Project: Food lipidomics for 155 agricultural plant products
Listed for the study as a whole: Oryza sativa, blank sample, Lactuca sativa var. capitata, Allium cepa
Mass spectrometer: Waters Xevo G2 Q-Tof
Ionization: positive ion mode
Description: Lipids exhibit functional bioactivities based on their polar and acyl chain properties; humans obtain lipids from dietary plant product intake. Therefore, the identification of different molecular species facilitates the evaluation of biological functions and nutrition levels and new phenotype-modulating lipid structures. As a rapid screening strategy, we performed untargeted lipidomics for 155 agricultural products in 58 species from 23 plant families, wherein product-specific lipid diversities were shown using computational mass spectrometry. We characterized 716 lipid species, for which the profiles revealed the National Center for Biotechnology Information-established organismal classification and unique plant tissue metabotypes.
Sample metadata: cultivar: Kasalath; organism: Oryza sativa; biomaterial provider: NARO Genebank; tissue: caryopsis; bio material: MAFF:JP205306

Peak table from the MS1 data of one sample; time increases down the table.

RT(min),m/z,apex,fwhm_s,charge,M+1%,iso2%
7.47,944.7690,1.1e3,6,-,-,-
7.47,167.1106,6.0e2,8,-,-,-
7.48,300.1839,8.2e2,4,-,-,-
7.50,764.6763,1.7e3,6,1,47,-
7.50,919.7203,1.5e3,11,1,67,-
7.52,698.6584,1.3e3,5,1,52,-
7.52,199.0967,7.3e2,5,-,-,-
7.52,450.3462,6.7e2,6,-,-,-
7.53,399.3406,1.6e3,6,-,-,-
7.53,956.8272,1.2e3,3,-,-,-
7.53,945.7559,9.4e2,7,-,-,-
7.53,935.7130,8.8e2,8,-,-,-
7.53,229.1428,8.4e2,10,-,-,-
7.53,841.7143,7.7e2,4,-,-,-
7.53,101.0629,6.4e2,9,-,-,-
7.54,227.1951,6.1e2,5,-,-,-
7.55,764.6604,1.3e3,2,-,-,-
7.55,420.3237,1.2e3,7,-,-,-
7.55,413.2577,7.3e2,7,-,-,-
7.56,652.5720,1.6e3,2,-,-,-
7.56,840.6874,1.1e3,3,1,40,-
7.57,866.7713,1.3e3,3,-,-,-
7.57,980.2858,1.1e3,2,-,-,-
7.57,371.3143,1.1e3,21,-,-,-
7.57,123.0812,7.3e2,24,-,-,-
7.57,167.1064,7.2e2,25,-,-,-
7.57,896.7368,6.4e2,9,-,-,-
7.57,262.1652,8.2e2,2,-,-,-
7.57,193.1465,7.9e2,11,-,-,-
7.57,983.2759,7.2e2,2,-,-,-
7.57,171.1003,6.3e2,3,-,-,-
7.58,255.1520,1.3e3,1,-,-,-
7.58,752.6684,1.0e3,5,-,-,-
7.58,187.0963,9.0e2,5,-,-,-
7.58,157.0866,7.6e2,22,-,-,-
7.58,237.1709,7.6e2,2,-,-,-
7.58,867.7084,6.7e2,4,-,-,-
7.58,209.1184,6.0e2,25,-,-,-
7.58,982.2588,1.3e3,3,-,-,-
7.58,725.6862,1.2e3,4,-,-,-
7.58,980.2678,9.6e2,3,-,-,-
7.58,183.1046,8.3e2,3,-,-,-
7.58,653.5740,7.9e2,5,-,-,-
7.59,790.6885,1.4e3,3,1,65,-
7.59,982.2718,1.2e3,3,-,-,-
7.59,211.1331,1.2e3,19,-,-,-
7.59,393.2919,7.1e2,5,-,-,-
7.59,227.2031,6.5e2,2,-,-,-
7.59,213.1462,6.5e2,3,-,-,-
7.59,193.1422,1.3e3,5,-,-,-
7.59,866.7130,7.5e2,5,-,-,-
7.59,215.1242,7.4e2,3,-,-,-
7.60,888.7519,1.1e3,3,-,-,-
7.60,894.8143,1.1e3,4,1,41,-
7.60,130.1600,6.3e2,3,-,-,-
7.61,921.7373,1.2e3,2,-,-,-
7.62,790.6810,1.1e3,6,-,-,-
7.63,420.3177,1.3e3,35,-,-,-
7.63,790.7031,1.1e3,5,-,-,-
7.63,616.5579,1.1e3,4,-,-,-
7.63,195.1237,1.0e3,16,-,-,-
7.63,449.3386,8.7e2,8,-,-,-
7.63,1012.8424,7.3e2,4,-,-,-
7.64,427.3769,1.5e3,16,-,-,-
7.64,894.7847,1.3e3,3,-,-,-
7.64,101.0592,7.1e2,3,-,-,-
7.65,420.3241,1.6e3,4,-,-,-
7.65,943.8247,7.6e2,3,1,56,44
7.66,921.8292,1.7e3,8,-,-,-
7.66,897.7040,1.3e3,5,1,79,-
7.66,822.6588,6.5e2,2,-,-,-
7.66,167.1103,6.2e2,5,-,-,-
7.67,922.7510,1.1e3,7,-,-,-
7.67,913.6873,8.1e2,6,-,-,-
7.67,173.0791,6.4e2,4,-,-,-
7.68,190.9570,1.2e3,6,-,-,-
7.68,869.7238,9.7e2,6,1,76,-
7.68,946.8534,8.9e2,5,-,-,-
7.68,906.7689,7.8e2,6,-,-,-
7.68,185.1501,7.0e2,6,-,-,-
7.68,914.6765,6.7e2,4,-,-,-
7.69,947.8474,1.2e3,6,-,-,-
7.69,129.1034,1.2e3,13,-,-,-
7.69,958.8078,1.0e3,9,-,-,-
7.69,911.7072,8.0e2,13,1,60,-
7.70,740.6750,8.8e2,8,-,-,-
7.70,933.7540,8.4e2,4,-,-,-
7.72,399.3466,1.5e3,8,1,13,-
7.72,740.6693,1.5e3,9,1,47,-
7.72,934.7697,8.9e2,6,-,-,-
7.72,879.7758,6.0e2,7,-,-,-
7.73,193.1463,1.2e3,9,-,-,-
7.73,371.3152,8.7e2,12,-,-,-
7.75,169.0890,1.1e3,27,-,-,-
7.75,288.1833,8.6e2,8,-,-,-
7.75,778.6871,7.6e2,13,1,51,-
7.75,987.8291,6.8e2,6,-,-,-
7.76,854.7271,1.5e3,6,-,-,-
7.76,183.1023,1.2e3,9,-,-,-
7.79,246.1698,9.3e2,10,-,-,-
7.79,205.0872,7.5e2,16,-,-,-
7.80,817.6097,7.8e2,11,-,-,-
7.82,847.6774,1.6e3,7,1,43,-
7.82,863.6481,1.3e3,6,-,-,-
7.82,155.1074,9.8e2,11,-,-,-
7.82,229.1467,7.0e2,9,-,-,-
7.82,139.0458,7.0e2,13,-,-,-
7.82,517.2840,6.7e2,3,-,-,-
7.82,225.1133,6.1e2,21,-,-,-
7.83,819.6265,1.5e3,6,1,58,-
7.83,946.7644,1.4e3,11,-,-,-
7.85,873.6946,1.1e3,7,1,87,-
7.85,211.1343,9.3e2,40,-,-,-
7.85,874.7581,8.0e2,7,-,-,-
7.85,708.6310,7.3e2,7,-,-,-
7.85,213.1103,6.7e2,6,-,-,-
7.86,444.4017,8.5e2,45,-,-,-
7.86,309.2253,6.9e2,4,-,-,-
7.86,223.1414,6.2e2,7,-,-,-
7.86,804.7167,1.3e3,5,-,-,-
7.87,195.1375,7.4e2,13,-,-,-
7.87,923.8429,6.5e2,2,-,-,-
7.88,602.5874,1.1e3,4,-,-,-
7.88,449.3401,7.6e2,14,-,-,-
7.88,834.7413,6.8e2,5,-,-,-
7.88,880.7165,6.6e2,6,-,-,-
7.88,102.0939,6.2e2,17,-,-,-
7.90,227.1292,1.2e3,9,-,-,-
7.90,197.1177,7.0e2,4,-,-,-
7.92,171.1357,7.5e2,5,-,-,-
7.92,944.8288,6.7e2,17,-,-,-
7.92,225.1487,6.3e2,14,-,-,-
7.93,910.7539,8.2e2,11,-,-,-
7.93,155.1094,6.4e2,23,-,-,-
7.96,950.7821,1.5e3,8,-,-,-
7.96,933.8171,1.5e3,8,-,-,-
7.98,255.1297,6.2e2,8,-,-,-
8.01,949.7862,1.1e3,14,-,-,-
8.01,193.1445,8.9e2,16,-,-,-
8.01,371.3103,8.2e2,36,-,-,-
8.01,399.3458,7.6e2,6,-,-,-
8.01,183.1050,7.1e2,17,-,-,-
8.03,780.7075,1.6e3,12,-,-,-
8.03,427.3691,1.1e3,14,-,-,-
8.03,267.1625,6.5e2,13,-,-,-
8.03,185.1165,5.9e2,13,-,-,-
8.03,932.8135,5.9e2,9,-,-,-
8.06,961.8174,1.6e3,9,1,47,-
8.06,129.1030,1.2e3,19,-,-,-
8.06,900.7985,6.8e2,11,-,-,-
8.09,279.1591,1.3e3,8,-,-,-
8.09,151.0986,1.1e3,23,-,-,-
8.09,949.7550,8.2e2,6,-,-,-
8.09,205.0865,6.8e2,30,-,-,-
8.09,706.6446,6.1e2,6,-,-,-
8.11,182.1905,5.9e2,12,-,-,-
8.13,149.9295,1.6e3,19,-,-,-
8.13,228.2019,1.4e3,7,-,-,-
8.13,916.7774,1.1e3,12,-,-,-
8.13,207.1596,5.9e2,22,-,-,-
8.14,251.1857,1.7e3,27,-,-,-
8.14,942.8215,6.6e2,18,-,-,-
8.16,149.9329,1.5e3,25,-,-,-
8.18,942.7853,1.2e3,8,-,-,-
8.18,1000.8529,9.2e2,7,-,-,-
8.18,947.8249,6.0e2,13,-,-,-
8.25,1014.8463,1.1e3,10,-,-,-
8.25,981.8267,1.0e3,8,-,-,-
8.31,894.8081,6.8e2,13,-,-,-
8.31,309.2236,6.2e2,15,-,-,-
8.35,427.3766,1.5e3,22,-,-,-
8.35,188.9595,1.4e3,65,-,-,-
8.35,227.1316,1.4e3,11,-,-,-
8.35,894.7929,8.2e2,10,-,-,-
8.37,951.8119,1.3e3,26,-,-,-
8.37,449.3338,7.5e2,18,-,-,-
8.40,835.7335,1.5e3,17,1,59,-
8.40,682.6502,1.3e3,9,-,-,-
8.40,809.7378,1.2e3,11,-,-,-
8.40,947.8464,1.0e3,19,-,-,-
8.40,976.8482,8.2e2,12,-,-,-
8.43,190.9582,1.5e3,81,-,-,-
8.43,921.8442,8.5e2,19,-,-,-
8.50,599.5031,1.3e3,8,-,-,-
8.50,961.8234,9.3e2,6,-,-,-
8.50,957.8240,9.1e2,6,-,-,-
8.57,601.5117,8.8e2,12,-,-,-
8.60,954.8416,1.7e3,14,-,-,-
8.60,1016.8739,1.1e3,13,-,-,-
8.60,983.8454,7.3e2,12,-,-,-
8.60,987.8291,7.1e2,12,-,-,-
8.64,905.7493,1.7e3,8,-,-,-
8.64,921.7192,1.4e3,8,-,-,-
8.64,972.8289,1.1e3,12,-,-,-
8.64,905.7816,1.1e3,17,-,-,-
8.64,193.1447,9.0e2,8,-,-,-
8.67,147.9287,1.0e3,11,-,-,-
8.74,149.0267,1.2e3,15,-,-,-
8.74,936.8212,1.0e3,8,-,-,-
8.78,810.7491,1.2e3,15,-,-,-
8.81,948.8330,1.3e3,6,-,-,-
8.81,879.7271,1.0e3,13,-,-,-
8.85,958.8485,1.2e3,11,-,-,-
8.85,577.5109,1.2e3,9,-,-,-
8.85,992.8643,1.2e3,11,-,-,-
8.88,880.7386,1.7e3,15,-,-,-
8.92,1044.6599,9.7e2,9,-,-,-
8.92,188.9508,7.8e2,13,-,-,-
8.92,975.8499,7.2e2,13,-,-,-
8.96,1002.8802,9.0e2,21,-,-,-
8.96,988.8499,8.9e2,13,1,82,-
8.96,956.8743,7.9e2,11,-,-,-
8.99,187.1288,1.0e3,11,-,-,-
9.06,149.0231,1.1e3,17,-,-,-
9.06,279.1600,1.0e3,14,-,-,-
9.06,151.0959,7.5e2,14,-,-,-
9.09,427.3717,1.1e3,19,-,-,-
9.09,279.1542,7.9e2,21,-,-,-
9.09,980.8560,7.4e2,12,-,-,-
9.13,849.7879,1.2e3,6,-,-,-
9.13,103.1129,9.8e2,99,-,-,-
9.16,960.8374,1.1e3,21,1,63,-
9.20,960.8573,1.5e3,21,-,-,-
9.20,129.1003,8.1e2,33,-,-,-
9.30,1034.9174,8.3e2,8,-,-,-
9.30,986.8484,7.7e2,12,-,-,-
9.30,959.8475,7.3e2,13,-,-,-
9.33,1032.8877,1.5e3,12,-,-,-
9.33,838.7855,1.2e3,12,-,-,-
9.33,990.8559,8.6e2,12,-,-,-
9.33,1004.8971,6.5e2,24,-,-,-
9.40,898.7813,1.6e3,14,-,-,-
9.43,279.1611,1.6e3,32,-,-,-
9.43,188.9550,1.4e3,10,-,-,-
9.43,427.3802,1.1e3,30,-,-,-
9.43,875.7911,1.0e3,16,-,-,-
9.43,211.1344,9.7e2,18,-,-,-
9.43,183.1035,9.2e2,22,-,-,-
9.43,984.8670,9.2e2,16,-,-,-
9.43,1000.8719,6.1e2,19,-,-,-
9.43,167.1072,6.0e2,27,-,-,-
9.46,227.1308,1.0e3,28,-,-,-
9.46,951.7559,8.5e2,10,-,-,-
9.46,420.3166,8.2e2,30,-,-,-
9.46,1016.8819,6.0e2,9,1,46,-
9.49,942.8228,1.4e3,10,-,-,-
9.49,409.3814,1.4e3,15,-,-,-
9.49,1045.9134,8.7e2,8,-,-,-
9.52,896.7650,8.1e2,16,-,-,-
9.52,449.3402,7.9e2,18,-,-,-
9.52,195.1240,7.6e2,24,-,-,-
9.52,293.1760,7.5e2,10,-,-,-
9.54,149.0237,1.6e3,38,1,17,-
9.54,1002.8809,9.3e2,14,-,-,-
9.57,228.1970,1.5e3,20,-,-,-
9.57,873.7614,1.3e3,13,-,-,-
9.57,848.7585,1.2e3,15,-,-,-
9.57,399.3440,9.4e2,26,-,-,-
9.57,901.7926,8.1e2,25,-,-,-
9.57,329.0044,7.1e2,9,-,-,-
9.57,410.3852,6.7e2,11,-,-,-
9.60,995.8785,1.1e3,9,-,-,-
9.60,866.8201,8.6e2,6,-,-,-
9.60,875.7774,6.6e2,12,-,-,-
9.60,127.1129,6.2e2,19,-,-,-
9.60,371.3230,6.0e2,22,-,-,-
9.61,371.3153,8.3e2,24,-,-,-
9.67,903.8122,1.1e3,12,-,-,-
9.70,960.8929,1.2e3,9,-,-,-
9.70,395.3579,1.1e3,20,-,-,-
9.74,1034.9300,1.7e3,12,1,65,-
9.74,988.8882,1.0e3,16,1,68,-
9.74,901.8124,6.7e2,15,-,-,-
9.74,697.6456,6.7e2,10,-,-,-
9.77,874.7757,9.9e2,15,-,-,-
9.77,960.8438,6.1e2,15,-,-,-
9.81,1000.8920,1.3e3,14,-,-,-
9.81,207.1574,9.1e2,13,-,-,-
9.81,449.3347,6.3e2,21,-,-,-
9.84,1001.8815,1.7e3,9,1,61,-
9.84,193.1453,9.6e2,24,-,-,-
9.84,900.8042,9.2e2,13,-,-,-
9.87,427.3744,1.4e3,6,-,-,-
9.87,872.7563,6.9e2,18,-,-,-
9.87,894.8025,6.7e2,9,-,-,-
9.87,1060.9241,6.6e2,13,-,-,-
9.87,201.1109,6.4e2,13,-,-,-
9.87,932.0674,6.3e2,9,-,-,-
9.90,1061.9476,8.0e2,13,-,-,-
9.93,279.1559,1.6e3,9,-,-,-
9.93,227.1254,1.2e3,10,-,-,-
9.93,893.7966,8.8e2,8,-,-,-
9.93,151.0961,7.4e2,10,-,-,-
9.93,199.1696,6.5e2,9,-,-,-
9.94,898.7946,6.4e2,10,-,-,-
9.94,195.1256,6.3e2,15,-,-,-
9.96,199.1739,8.3e2,6,-,-,-
9.96,923.7841,6.0e2,4,-,-,-
9.97,877.7835,7.8e2,20,-,-,-
9.97,1026.9023,6.0e2,6,-,-,-
9.98,876.8072,8.9e2,4,-,-,-
9.99,1027.8812,1.2e3,3,-,-,-
9.99,970.8760,1.1e3,8,-,-,-
9.99,985.8908,7.9e2,11,1,61,-
10.00,708.6516,1.6e3,10,-,-,-
10.02,211.1290,1.3e3,4,-,-,-
10.02,211.0931,8.4e2,2,-,-,-
10.02,167.0358,7.1e2,2,-,-,-
10.02,1086.9585,6.4e2,5,-,-,-
10.02,1073.9301,6.2e2,4,-,-,-
10.03,188.9591,1.4e3,41,-,-,-
10.03,169.0873,1.1e3,14,-,-,-
10.03,876.7859,1.0e3,10,-,-,-
10.03,384.3625,9.3e2,4,-,-,-
10.03,156.1390,6.2e2,3,-,-,-
10.04,190.9588,1.5e3,26,-,-,-
10.04,449.3362,8.3e2,8,-,-,-
10.04,371.3135,7.9e2,16,-,-,-
10.04,409.3828,7.3e2,8,-,-,-
10.04,139.0503,6.4e2,7,-,-,-
10.05,904.8185,7.7e2,5,-,-,-
10.05,874.7934,7.0e2,22,-,-,-
10.06,708.6617,1.6e3,6,1,68,-
10.06,409.3759,1.2e3,9,-,-,-
10.06,695.6389,8.9e2,3,-,-,-
10.06,183.1039,6.9e2,13,-,-,-
10.06,971.8849,6.6e2,5,-,-,-
10.08,885.7813,1.7e3,5,-,-,-
10.08,851.7846,8.2e2,4,-,-,-
10.08,850.7744,7.1e2,6,-,-,-
10.10,694.6492,1.3e3,6,-,-,-
10.15,171.1485,9.9e2,18,-,-,-
10.15,990.9232,8.3e2,10,-,-,-
10.15,229.2039,7.5e2,5,-,-,-
10.15,102.0913,7.0e2,10,-,-,-
10.18,423.3971,1.2e3,6,-,-,-
10.18,962.8922,1.2e3,13,1,40,-
10.18,149.0287,1.2e3,10,-,-,-
10.20,921.8383,1.1e3,13,-,-,-
10.20,988.8645,6.7e2,11,-,-,-
10.23,1062.9463,1.1e3,9,-,-,-
10.27,392.2768,1.2e3,14,1,28,-
10.27,1004.8980,1.2e3,6,-,-,-
10.27,989.9063,8.4e2,10,-,-,-
10.27,955.7733,7.1e2,13,-,-,-
10.27,211.1355,6.2e2,26,-,-,-
10.29,420.3156,1.3e3,10,-,-,-
10.31,449.3273,1.1e3,10,1,30,-
10.31,371.3179,7.1e2,10,-,-,-
10.35,1028.9186,1.2e3,12,1,65,75
10.35,1075.9628,7.2e2,6,-,-,-
10.35,517.2868,6.2e2,6,-,-,-
10.37,894.8427,1.1e3,6,1,41,-
10.37,371.3123,6.6e2,8,-,-,-
10.38,902.8091,7.3e2,14,-,-,-
10.39,227.1269,1.1e3,16,-,-,-
10.39,103.1129,9.6e2,34,-,-,-
10.40,420.3218,1.4e3,7,1,29,-
10.40,193.1439,1.0e3,40,-,-,-
10.40,1074.9499,1.0e3,11,-,-,-
10.40,444.4006,8.2e2,10,-,-,-
10.41,293.1869,6.3e2,6,-,-,-
10.41,139.0441,5.9e2,8,-,-,-
10.42,399.3392,1.6e3,4,-,-,-
10.42,449.3347,9.8e2,9,-,-,-
10.45,111.0937,6.1e2,14,-,-,-
10.46,229.1452,6.4e2,8,-,-,-
10.47,876.8009,1.3e3,6,-,-,-
10.47,898.7780,5.9e2,6,-,-,-
10.48,1055.9308,1.5e3,5,-,-,-
10.48,1100.9630,7.0e2,6,-,-,-
10.49,1100.9901,1.1e3,4,-,-,-
10.49,1013.9381,7.7e2,4,-,-,-
10.49,103.1166,6.1e2,5,-,-,-
10.50,171.1527,1.3e3,17,-,-,-
10.50,171.1319,8.1e2,9,-,-,-
10.50,139.0499,7.0e2,8,-,-,-
10.50,875.7789,6.9e2,4,-,-,-
10.50,850.7836,6.0e2,9,1,56,-
10.51,1060.0129,8.7e2,6,-,-,-
10.51,155.1102,7.7e2,13,-,-,-
10.51,269.2448,6.1e2,2,-,-,-
10.51,167.1089,5.9e2,8,-,-,-
10.52,1012.9155,1.3e3,6,1,71,-
10.52,1058.9857,1.1e3,4,-,-,-
10.52,190.9553,1.1e3,5,-,-,-
10.52,1054.9376,7.9e2,5,-,-,-
10.52,195.1346,7.9e2,5,-,-,-
10.53,169.0878,8.3e2,25,-,-,-
10.53,183.1020,7.7e2,30,-,-,-
10.53,338.3431,6.3e2,18,-,-,-
10.55,951.8222,8.8e2,9,-,-,-
10.55,211.1366,8.8e2,10,-,-,-
10.56,876.7942,8.8e2,7,-,-,-
10.58,951.8342,1.0e3,8,-,-,-
10.58,371.3104,9.4e2,7,-,-,-
10.58,915.8157,6.9e2,5,-,-,-
10.58,157.0867,6.3e2,9,-,-,-
10.59,1014.9168,7.5e2,5,-,-,-
10.60,225.1894,9.2e2,9,-,-,-
